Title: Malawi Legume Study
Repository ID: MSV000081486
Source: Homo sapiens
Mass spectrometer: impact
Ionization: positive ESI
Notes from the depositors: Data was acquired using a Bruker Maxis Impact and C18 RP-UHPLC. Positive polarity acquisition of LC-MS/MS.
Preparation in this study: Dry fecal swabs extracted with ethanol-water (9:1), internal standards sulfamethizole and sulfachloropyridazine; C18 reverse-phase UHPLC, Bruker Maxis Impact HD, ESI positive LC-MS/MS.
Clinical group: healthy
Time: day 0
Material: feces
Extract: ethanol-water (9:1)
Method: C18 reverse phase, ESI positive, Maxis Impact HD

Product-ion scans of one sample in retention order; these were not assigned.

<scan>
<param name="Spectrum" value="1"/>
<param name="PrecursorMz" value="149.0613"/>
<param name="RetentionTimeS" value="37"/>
<mzs>149.058 105.035 132.006 118.981 138.005 97.006 114.086 106.016</mzs>
<intensities>999 190 123 120 92 62 59 53</intensities>
</scan>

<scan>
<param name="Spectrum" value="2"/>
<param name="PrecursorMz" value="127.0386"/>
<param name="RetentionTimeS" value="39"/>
<mzs>127.041 84.958 81.031 101.028 103.971 102.971 110.028</mzs>
<intensities>999 572 70 70 50 45 43</intensities>
</scan>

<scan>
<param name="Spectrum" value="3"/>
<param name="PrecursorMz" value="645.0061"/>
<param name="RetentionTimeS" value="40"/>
<mzs>645.011 538.020 493.037 641.976 136.059 189.964 302.871 531.147 168.069 337.876 411.926 526.546 534.988 555.513 234.915 450.866 565.517 234.877 453.087 597.012 334.917 348.979</mzs>
<intensities>999 581 319 279 221 221 221 221 213 213 213 213 205 205 197 197 197 188 180 180 172 172</intensities>
</scan>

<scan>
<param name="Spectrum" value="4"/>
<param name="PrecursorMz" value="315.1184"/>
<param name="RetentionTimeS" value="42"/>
<mzs>149.058 105.034 150.067 182.050 149.107 182.015 106.033 266.900 99.992 268.908 169.121 201.005 253.080 305.026 195.973 254.976 182.998 297.191 172.955 225.987 302.846 179.990</mzs>
<intensities>999 119 117 68 60 60 56 54 52 52 48 48 48 48 46 46 44 44 42 42 42 40</intensities>
</scan>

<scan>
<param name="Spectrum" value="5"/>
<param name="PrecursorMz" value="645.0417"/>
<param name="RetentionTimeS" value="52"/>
<mzs>284.687 297.024 609.601 602.034 232.289 444.351 618.117 429.655 173.972 311.945 490.421 555.962 290.988 330.981 358.433 403.245 463.853 641.437 352.876 376.957 243.131 497.997</mzs>
<intensities>999 596 581 492 477 477 477 462 432 418 418 418 373 358 358 358 358 328 313 313 298 298</intensities>
</scan>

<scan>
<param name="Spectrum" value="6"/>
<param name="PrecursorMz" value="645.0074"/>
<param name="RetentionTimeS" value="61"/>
<mzs>645.014 596.099 590.823 497.867 411.196 507.839 556.500 446.312 642.014 436.849 512.901 83.022 500.105 192.886 536.875 541.099 612.537 258.970 498.101 506.971 640.299 319.126</mzs>
<intensities>999 288 266 259 208 208 201 194 187 180 180 165 165 151 151 151 151 144 144 144 144 137</intensities>
</scan>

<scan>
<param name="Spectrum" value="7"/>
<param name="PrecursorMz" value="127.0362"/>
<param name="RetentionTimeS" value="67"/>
<mzs>127.038 84.961 109.027 120.984 82.062 86.982 102.969 120.959 112.972 85.966</mzs>
<intensities>999 403 124 75 70 59 59 52 49 41</intensities>
</scan>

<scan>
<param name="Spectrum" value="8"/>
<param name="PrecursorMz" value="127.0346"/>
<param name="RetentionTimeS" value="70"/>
<mzs>84.959 102.972 112.980 104.031 112.962 120.982</mzs>
<intensities>999 268 84 79 79 58</intensities>
</scan>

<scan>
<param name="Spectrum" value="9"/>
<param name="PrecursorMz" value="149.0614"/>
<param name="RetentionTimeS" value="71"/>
<mzs>149.061 105.000 132.000 130.087 122.016</mzs>
<intensities>999 95 95 89 61</intensities>
</scan>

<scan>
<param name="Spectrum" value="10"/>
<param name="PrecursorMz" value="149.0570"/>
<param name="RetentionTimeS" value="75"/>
<mzs>149.060 104.037 120.031 97.024 105.036 135.013 84.042 124.027</mzs>
<intensities>999 131 123 112 106 63 57 44</intensities>
</scan>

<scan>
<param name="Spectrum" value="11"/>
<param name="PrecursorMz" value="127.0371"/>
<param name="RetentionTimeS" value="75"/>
<mzs>127.038 84.959 80.045 102.965 115.936 120.981 84.046 99.080 114.030</mzs>
<intensities>999 241 57 52 50 50 48 48 42</intensities>
</scan>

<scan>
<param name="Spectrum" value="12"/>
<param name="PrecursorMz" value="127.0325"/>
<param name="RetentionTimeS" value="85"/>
<mzs>84.959 102.971 82.063 85.965 124.032 120.990 84.045 108.959 109.029</mzs>
<intensities>999 633 473 321 321 285 223 196 161</intensities>
</scan>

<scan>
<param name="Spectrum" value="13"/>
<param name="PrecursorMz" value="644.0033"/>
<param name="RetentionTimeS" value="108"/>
<mzs>644.009 641.011 602.026 641.510 248.973 268.107 85.028 311.952 488.371 243.015 254.034 406.892 391.983 568.789 202.000 350.856 323.928 370.989 138.053 265.947 338.304 547.724</mzs>
<intensities>999 124 98 88 52 40 38 38 35 31 31 31 30 29 28 28 25 25 24 24 24 24</intensities>
</scan>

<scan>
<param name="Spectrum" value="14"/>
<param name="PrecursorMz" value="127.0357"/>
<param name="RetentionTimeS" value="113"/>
<mzs>127.039 84.957 81.032 102.969 85.954</mzs>
<intensities>999 398 88 81 43</intensities>
</scan>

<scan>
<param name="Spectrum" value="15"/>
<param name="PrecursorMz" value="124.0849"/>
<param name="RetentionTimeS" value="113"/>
<mzs>124.086 84.957 83.061 102.969</mzs>
<intensities>999 227 69 57</intensities>
</scan>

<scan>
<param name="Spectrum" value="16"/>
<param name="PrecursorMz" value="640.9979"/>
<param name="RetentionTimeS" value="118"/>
<mzs>641.005 331.984 611.055 432.977 602.036 270.944 274.950 425.475 545.420 464.115 522.593 289.932 477.006 483.785 550.864 582.024 578.610 436.520 579.536 144.067 277.092 365.959</mzs>
<intensities>999 606 590 573 573 491 442 442 426 410 410 393 393 393 393 393 377 360 360 344 344 344</intensities>
</scan>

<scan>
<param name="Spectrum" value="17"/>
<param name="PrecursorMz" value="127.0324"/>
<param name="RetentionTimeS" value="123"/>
<mzs>84.958 102.967 120.026 85.961</mzs>
<intensities>999 754 641 453</intensities>
</scan>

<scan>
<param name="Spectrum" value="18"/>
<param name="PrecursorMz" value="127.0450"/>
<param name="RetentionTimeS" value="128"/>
<mzs>84.960 84.044 82.062 102.969 84.934 109.028</mzs>
<intensities>999 687 500 484 328 250</intensities>
</scan>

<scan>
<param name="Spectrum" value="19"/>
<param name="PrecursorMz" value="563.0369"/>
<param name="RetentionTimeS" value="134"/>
<mzs>293.015 295.010 294.018 345.998 271.023 429.944 311.027 528.014 491.191 204.085 264.029 319.073 363.018 426.854 290.022 308.002 482.057 261.929 292.968 357.858 407.947 497.973</mzs>
<intensities>999 290 266 174 150 140 136 116 109 102 95 95 92 92 89 89 89 82 82 78 78 78</intensities>
</scan>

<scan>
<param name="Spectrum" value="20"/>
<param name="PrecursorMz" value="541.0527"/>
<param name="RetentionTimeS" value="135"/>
<mzs>271.031 156.013 272.034 455.113 273.033 387.020 195.978 178.998 538.789 280.043 320.138 397.836 363.001 157.025 158.007 295.120 455.029 506.510 187.041 465.565 138.054 303.076</mzs>
<intensities>999 440 362 119 103 92 84 78 73 70 70 70 67 65 65 65 65 65 62 62 59 59</intensities>
</scan>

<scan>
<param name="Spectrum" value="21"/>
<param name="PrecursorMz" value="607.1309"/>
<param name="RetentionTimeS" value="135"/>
<mzs>337.106 338.111 144.070 271.031 204.089 293.021 507.978 142.005 293.219 408.451 492.495 435.005 126.026 277.000 292.995 363.000 330.111 548.525 108.039 592.787 218.047 337.071</mzs>
<intensities>999 344 130 118 109 105 105 99 99 99 96 93 84 81 81 81 78 78 74 74 71 71</intensities>
</scan>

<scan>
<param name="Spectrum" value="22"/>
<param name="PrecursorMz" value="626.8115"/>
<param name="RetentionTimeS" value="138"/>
<mzs>623.035 624.032 623.983 247.936 314.171 269.939 541.005 477.995 622.015 243.938 232.916 625.057 290.944 414.988 458.988 270.006 287.945 212.916 332.956 211.061 309.954 457.006</mzs>
<intensities>999 544 135 129 89 87 87 83 82 78 72 72 59 59 56 54 49 48 47 44 44 44</intensities>
</scan>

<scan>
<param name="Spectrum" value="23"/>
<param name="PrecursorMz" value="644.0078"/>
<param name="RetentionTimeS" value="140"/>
<mzs>644.013 204.089 574.734 601.974 126.057 640.949 527.937 460.875 505.541 195.046 276.041 205.021 501.674 559.346 559.763 356.932 167.989 286.933 347.057 640.982 238.087 366.991</mzs>
<intensities>999 122 111 100 97 91 88 85 83 80 80 74 74 74 71 68 65 65 65 65 63 63</intensities>
</scan>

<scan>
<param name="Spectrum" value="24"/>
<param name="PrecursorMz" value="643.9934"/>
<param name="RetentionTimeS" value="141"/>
<mzs>641.017 204.092 553.826 582.134 622.034 186.083 187.079 553.213 271.940 443.494 467.052 602.034 312.044 621.990 149.057 301.165 360.998 408.422 638.278 386.149 423.922 510.779</mzs>
<intensities>999 856 602 602 555 491 491 476 444 444 444 444 428 428 412 381 381 381 381 365 365 365</intensities>
</scan>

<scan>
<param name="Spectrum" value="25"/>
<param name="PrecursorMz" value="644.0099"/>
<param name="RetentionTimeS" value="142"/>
<mzs>644.016 327.186 495.308 514.859 150.062 489.050 641.345 568.887 580.895 231.047 414.864 540.500 557.957 641.495 325.789 242.944 269.012 272.888 528.383 605.256 605.786 616.769</mzs>
<intensities>999 84 82 68 62 62 57 55 55 53 51 51 51 51 49 46 46 46 46 46 46 46</intensities>
</scan>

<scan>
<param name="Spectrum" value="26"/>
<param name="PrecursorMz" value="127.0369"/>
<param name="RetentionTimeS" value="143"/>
<mzs>127.039 84.959 105.021 97.028 109.064 85.026</mzs>
<intensities>999 211 111 72 70 50</intensities>
</scan>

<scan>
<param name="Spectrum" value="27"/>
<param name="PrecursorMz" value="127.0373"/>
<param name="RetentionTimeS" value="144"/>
<mzs>127.039 84.959 102.971 80.049 101.056</mzs>
<intensities>999 362 75 72 54</intensities>
</scan>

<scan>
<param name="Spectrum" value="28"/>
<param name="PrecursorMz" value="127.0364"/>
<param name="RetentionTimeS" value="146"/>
<mzs>127.039 84.958 99.043 110.060 103.953 120.979</mzs>
<intensities>999 617 79 73 67 67</intensities>
</scan>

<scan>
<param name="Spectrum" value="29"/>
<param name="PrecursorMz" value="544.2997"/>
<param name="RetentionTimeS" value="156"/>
<mzs>544.302 174.111 206.117 442.270 425.240 337.088 344.083 508.263 453.011 207.123 315.163 336.208 379.257 478.193 175.117 378.236 338.113 403.015 496.456 529.121 244.026 275.178</mzs>
<intensities>999 339 225 200 188 133 130 105 99 96 92 86 86 83 77 77 74 74 74 74 71 71</intensities>
</scan>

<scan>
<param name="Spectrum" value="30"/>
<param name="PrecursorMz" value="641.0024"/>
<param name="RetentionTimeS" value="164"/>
<mzs>622.039 503.076 540.603 479.945 569.745 250.005 352.959 439.204 129.051 300.906 332.996 501.956 451.962 168.006 434.709 639.364 364.916 458.776 511.054 603.054 400.745 641.007</mzs>
<intensities>999 949 849 824 799 774 774 774 724 699 699 699 674 649 649 649 624 624 599 599 575 575</intensities>
</scan>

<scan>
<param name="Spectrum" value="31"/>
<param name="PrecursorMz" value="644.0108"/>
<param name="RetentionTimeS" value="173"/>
<mzs>644.011 641.003 365.117 393.957 441.704 642.305 377.942 372.840 299.949 442.790 486.427 629.918 481.865 186.027 511.190 514.079 622.038 282.879 337.099 543.457 560.790 378.967</mzs>
<intensities>999 102 73 73 73 73 71 66 64 64 64 64 62 59 59 59 59 57 57 57 54 50</intensities>
</scan>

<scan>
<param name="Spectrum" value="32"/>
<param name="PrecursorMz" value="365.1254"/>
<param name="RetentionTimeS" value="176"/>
<mzs>250.753 285.075 249.130 273.185 151.085 242.912 256.982 292.756 275.030 147.076 296.951 307.946 326.912 126.056 341.027 354.170 317.143 337.196 339.219 93.063 265.003 319.154</mzs>
<intensities>999 894 841 841 763 763 763 763 710 684 684 684 684 631 631 631 605 605 605 579 579 579</intensities>
</scan>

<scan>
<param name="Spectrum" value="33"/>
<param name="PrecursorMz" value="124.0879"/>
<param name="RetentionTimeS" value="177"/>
<mzs>124.088 84.960</mzs>
<intensities>999 64</intensities>
</scan>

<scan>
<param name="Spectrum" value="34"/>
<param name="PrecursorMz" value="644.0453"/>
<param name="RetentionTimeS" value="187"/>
<mzs>553.734 603.027 207.010 441.356 230.116 243.161 336.138 349.226 465.307 505.107 243.134 624.588 338.892 353.151 195.072 602.025 169.091 179.000 440.866 574.121 164.040 267.053</mzs>
<intensities>999 705 627 607 588 588 588 588 588 568 509 509 490 490 470 450 411 411 411 411 392 392</intensities>
</scan>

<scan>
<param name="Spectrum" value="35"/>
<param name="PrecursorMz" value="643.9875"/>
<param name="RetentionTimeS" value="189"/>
<mzs>641.005 572.040 493.963 371.955 601.200 548.698 275.055 484.089 538.522 279.736 630.262 187.010 405.367 523.199 580.068 144.066 237.164 364.964 520.318 308.095 582.213 151.011</mzs>
<intensities>999 859 699 619 579 560 539 539 519 500 500 479 479 479 479 460 460 460 460 439 439 420</intensities>
</scan>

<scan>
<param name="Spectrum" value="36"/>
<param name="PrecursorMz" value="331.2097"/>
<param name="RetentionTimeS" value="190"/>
<mzs>331.211 149.060 329.194 150.061 329.157 146.065 257.162 329.118 245.114 168.938 221.106 117.051 326.098 225.085 293.186 251.070 237.980 288.083 123.116 199.043 199.121 201.122</mzs>
<intensities>999 190 84 30 29 27 26 26 24 23 22 21 21 19 19 18 17 17 16 15 15 15</intensities>
</scan>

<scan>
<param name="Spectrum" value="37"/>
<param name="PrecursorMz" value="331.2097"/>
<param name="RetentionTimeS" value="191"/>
<mzs>331.210 149.059 329.201 135.125 150.023 260.004 251.092 315.134 140.090 174.907 290.889 150.068 289.087 329.146 169.084 232.029 215.023 250.936 289.905 142.122 246.058 163.068</mzs>
<intensities>999 137 90 29 28 21 20 20 19 19 19 18 18 18 17 17 16 16 16 15 14 14</intensities>
</scan>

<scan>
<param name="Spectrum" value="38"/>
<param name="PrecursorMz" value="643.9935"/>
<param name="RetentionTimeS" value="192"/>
<mzs>460.547 622.021 560.461 458.872 549.424 641.359 544.451 641.416 435.108 528.833 580.884 355.116 415.324 459.200 197.120 545.199 495.999 499.909 356.071 291.880 341.013 360.836</mzs>
<intensities>999 975 902 878 853 829 804 780 756 756 731 707 682 682 634 634 609 609 585 560 560 560</intensities>
</scan>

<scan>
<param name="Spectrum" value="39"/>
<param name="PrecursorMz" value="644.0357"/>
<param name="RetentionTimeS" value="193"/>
<mzs>641.002 560.115 500.181 556.233 561.166 583.613 177.025 247.925 287.114 613.029 236.921 336.825 454.024 492.352 136.075 413.363 438.386 556.716 448.288 523.898 249.931 267.032</mzs>
<intensities>999 904 738 738 738 714 690 690 690 690 666 666 666 666 642 642 642 642 619 619 595 595</intensities>
</scan>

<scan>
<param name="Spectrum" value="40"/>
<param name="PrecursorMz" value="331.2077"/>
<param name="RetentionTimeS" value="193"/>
<mzs>331.211 149.061 182.098 114.088 160.090 182.007 329.194 159.002 181.112 150.055 262.048 127.077 95.043 170.139 189.125 229.916 240.089 267.080 222.941 301.107 329.157 198.079</mzs>
<intensities>999 516 91 80 66 66 66 62 62 57 57 55 50 50 50 50 50 50 48 48 48 46</intensities>
</scan>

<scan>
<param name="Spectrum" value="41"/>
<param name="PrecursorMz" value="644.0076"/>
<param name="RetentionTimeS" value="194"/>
<mzs>644.014 187.070 498.974 352.847 569.754 83.020 331.215 540.722 218.838 465.255 555.130 544.219 215.132 524.965 429.917 452.187 579.629 180.015 592.014 311.130 338.084 477.239</mzs>
<intensities>999 84 84 71 65 58 56 56 54 54 54 50 48 48 47 47 47 45 45 43 43 43</intensities>
</scan>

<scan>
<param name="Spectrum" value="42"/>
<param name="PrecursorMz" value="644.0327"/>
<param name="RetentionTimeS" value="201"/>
<mzs>622.061 140.071 481.201 641.503 596.707 641.342 394.076 415.975 518.005 537.193 572.455 510.958 580.919 346.162 367.092 623.224 385.876 607.467 114.056 622.019 634.288 279.836</mzs>
<intensities>999 719 719 680 639 639 619 619 600 579 579 559 559 540 540 540 520 520 500 500 500 479</intensities>
</scan>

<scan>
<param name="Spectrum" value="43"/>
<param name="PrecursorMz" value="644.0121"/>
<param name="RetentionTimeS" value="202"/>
<mzs>644.012 602.021 575.630 479.270 491.203 532.140 250.978 124.075 308.843 622.036 445.094 369.139 560.719 603.022 568.011 642.065 213.927 243.114 353.083 392.868 640.998 452.333</mzs>
<intensities>999 118 53 46 42 41 38 37 37 37 35 34 34 34 32 32 31 30 30 30 30 29</intensities>
</scan>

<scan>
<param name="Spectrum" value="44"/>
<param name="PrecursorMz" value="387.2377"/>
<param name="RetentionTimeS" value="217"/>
<mzs>387.235 353.255 202.012 192.985 157.104 349.177 315.983 371.267 385.228 249.187 269.981 303.706 316.946 325.800 83.021 372.261 134.923 164.119 225.161 303.174 259.926 119.083</mzs>
<intensities>999 232 126 106 103 93 89 89 86 83 79 79 79 79 73 73 69 69 69 69 66 63</intensities>
</scan>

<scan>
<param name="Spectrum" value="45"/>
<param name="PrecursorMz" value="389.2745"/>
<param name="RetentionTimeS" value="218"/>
<mzs>387.234 372.260 353.243 371.261 387.200 354.258 159.115 173.095 145.099 243.179 387.716 199.147 183.111 227.155 280.940 317.228 221.969 226.164 361.161 167.079 229.158 247.934</mzs>
<intensities>999 479 328 322 208 202 176 170 148 142 123 120 113 110 110 104 101 101 101 91 91 91</intensities>
</scan>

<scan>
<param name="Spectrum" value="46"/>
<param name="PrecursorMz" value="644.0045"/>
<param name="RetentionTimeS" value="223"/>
<mzs>644.009 240.752 451.031 516.122 238.054 213.146 523.878 488.146 322.062 429.033 556.449 264.899 347.166 504.685 207.032 349.114 371.083 502.250 515.068 571.168 590.167 396.072</mzs>
<intensities>999 114 114 97 94 89 89 86 80 78 75 72 72 72 69 69 69 69 69 69 69 67</intensities>
</scan>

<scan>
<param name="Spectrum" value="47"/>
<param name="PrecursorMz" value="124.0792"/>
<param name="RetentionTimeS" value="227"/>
<mzs>84.959 119.161 101.986 108.962 113.939</mzs>
<intensities>999 500 430 396 396</intensities>
</scan>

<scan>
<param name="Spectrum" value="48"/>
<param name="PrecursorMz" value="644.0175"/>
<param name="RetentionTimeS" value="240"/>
<mzs>572.112 641.494 299.079 622.023 417.251 141.003 414.225 277.063 507.727 185.919 545.990 425.212 640.993 159.039 161.013 624.889 531.931 321.219 387.073 174.035 406.160 518.959</mzs>
<intensities>999 999 942 942 914 857 857 828 828 799 799 771 771 742 742 742 713 685 685 656 656 656</intensities>
</scan>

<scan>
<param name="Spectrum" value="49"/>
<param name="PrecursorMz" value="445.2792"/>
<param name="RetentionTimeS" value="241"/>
<mzs>445.276 355.156 149.057 183.115 309.314 153.008 276.867 323.099 389.072 239.090 312.100 139.134 411.231 428.987 179.015 196.108 98.977 248.986 350.955 443.154 161.094 176.974</mzs>
<intensities>999 102 89 89 86 83 78 75 75 73 73 70 70 67 65 65 62 62 62 62 59 59</intensities>
</scan>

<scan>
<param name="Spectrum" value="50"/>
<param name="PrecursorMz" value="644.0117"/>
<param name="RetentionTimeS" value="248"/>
<mzs>644.019 641.005 351.158 552.869 593.653 241.046 260.989 464.230 247.083 539.521 623.108 160.096 449.320 303.153 415.153 198.929 422.113 207.010 261.024 587.283 257.896 545.289</mzs>
<intensities>999 153 119 113 113 110 92 92 89 89 89 86 86 82 82 79 79 76 76 76 73 73</intensities>
</scan>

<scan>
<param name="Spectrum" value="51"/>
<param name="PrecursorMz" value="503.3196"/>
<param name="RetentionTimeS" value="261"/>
<mzs>503.321 495.824 155.103 227.142 295.158 373.072 452.986 393.382 433.966 398.912 501.112 422.843 465.121 492.797 131.081 337.103 170.039 221.137 469.268 158.966 232.967 313.185</mzs>
<intensities>999 133 111 105 105 96 96 90 84 80 80 77 77 77 74 74 71 71 71 68 68 68</intensities>
</scan>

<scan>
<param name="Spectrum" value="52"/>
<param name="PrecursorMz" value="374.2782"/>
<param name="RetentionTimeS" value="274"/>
<mzs>355.265 356.268 239.180 374.278 337.255 159.116 245.157 145.100 199.149 213.163 185.133 319.243 273.185 357.266 187.152 255.211 121.101 131.085 211.148 227.180 254.202</mzs>
<intensities>999 317 107 92 85 79 70 64 61 54 46 45 45 43 41 40 39 34 30 30 30</intensities>
</scan>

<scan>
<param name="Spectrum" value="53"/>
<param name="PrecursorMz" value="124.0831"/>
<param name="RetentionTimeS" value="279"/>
<mzs>124.086 119.006 83.059 99.042 84.957</mzs>
<intensities>999 66 53 42 37</intensities>
</scan>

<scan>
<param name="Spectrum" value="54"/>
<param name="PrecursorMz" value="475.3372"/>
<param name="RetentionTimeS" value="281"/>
<mzs>475.335 413.200 417.345 406.139 417.905 431.259 169.100 449.249 211.961 182.090 467.264 246.153 358.281 473.331 83.021 213.094 275.114 432.509 80.948 247.129 268.077 311.265</mzs>
<intensities>999 139 109 105 96 96 92 92 86 82 79 76 76 76 73 73 73 73 69 69 69 69</intensities>
</scan>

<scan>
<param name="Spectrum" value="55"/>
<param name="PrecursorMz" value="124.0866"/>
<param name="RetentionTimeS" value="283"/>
<mzs>124.086 104.737</mzs>
<intensities>999 62</intensities>
</scan>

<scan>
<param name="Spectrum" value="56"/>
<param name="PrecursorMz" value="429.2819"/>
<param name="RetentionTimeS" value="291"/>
<mzs>429.284 413.303 390.474 101.072 163.149 161.135 177.024 186.982 158.104 393.155 317.198 393.969 333.242 300.987 204.933 387.246 406.897 327.203 402.869 199.149 264.962 302.944</mzs>
<intensities>999 205 114 101 101 98 87 87 84 84 81 81 77 74 71 71 67 64 64 61 61 61</intensities>
</scan>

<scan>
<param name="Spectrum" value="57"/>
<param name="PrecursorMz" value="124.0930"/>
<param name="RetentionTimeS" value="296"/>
<mzs>124.088 123.089 124.050 124.035</mzs>
<intensities>999 112 90 47</intensities>
</scan>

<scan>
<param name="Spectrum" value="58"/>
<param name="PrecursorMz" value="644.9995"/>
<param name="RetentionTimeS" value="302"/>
<mzs>256.931 317.063 596.247 350.988 485.041 638.166 207.007 127.019 197.078 222.009 412.102 239.097 556.043 426.328 645.005 98.982 371.054 117.089 498.567 354.219 405.856 416.947</mzs>
<intensities>999 999 891 864 864 837 810 756 756 756 756 729 702 675 675 648 621 567 567 540 540 540</intensities>
</scan>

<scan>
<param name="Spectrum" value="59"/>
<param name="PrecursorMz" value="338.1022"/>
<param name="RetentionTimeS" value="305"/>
<mzs>109.029 186.964 200.034 294.984 329.140 256.142 256.986 173.008 210.899 245.949 261.082 336.194 171.010 286.109 319.226 331.191 289.162 331.213 271.930 288.959 301.178 79.052</mzs>
<intensities>999 968 874 874 843 812 812 780 780 780 780 780 749 749 749 687 656 656 624 624 593 531</intensities>
</scan>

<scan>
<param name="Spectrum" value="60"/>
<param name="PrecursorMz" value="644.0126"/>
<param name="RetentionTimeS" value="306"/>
<mzs>644.014 344.196 505.926 548.067 235.058 629.337 336.134 356.115 560.294 308.093 444.996 466.356 640.403 574.992 641.020 533.027 262.040 357.146 467.141 569.075 619.052 596.007</mzs>
<intensities>999 113 91 72 69 67 65 65 62 60 60 60 60 57 57 55 53 53 53 53 53 50</intensities>
</scan>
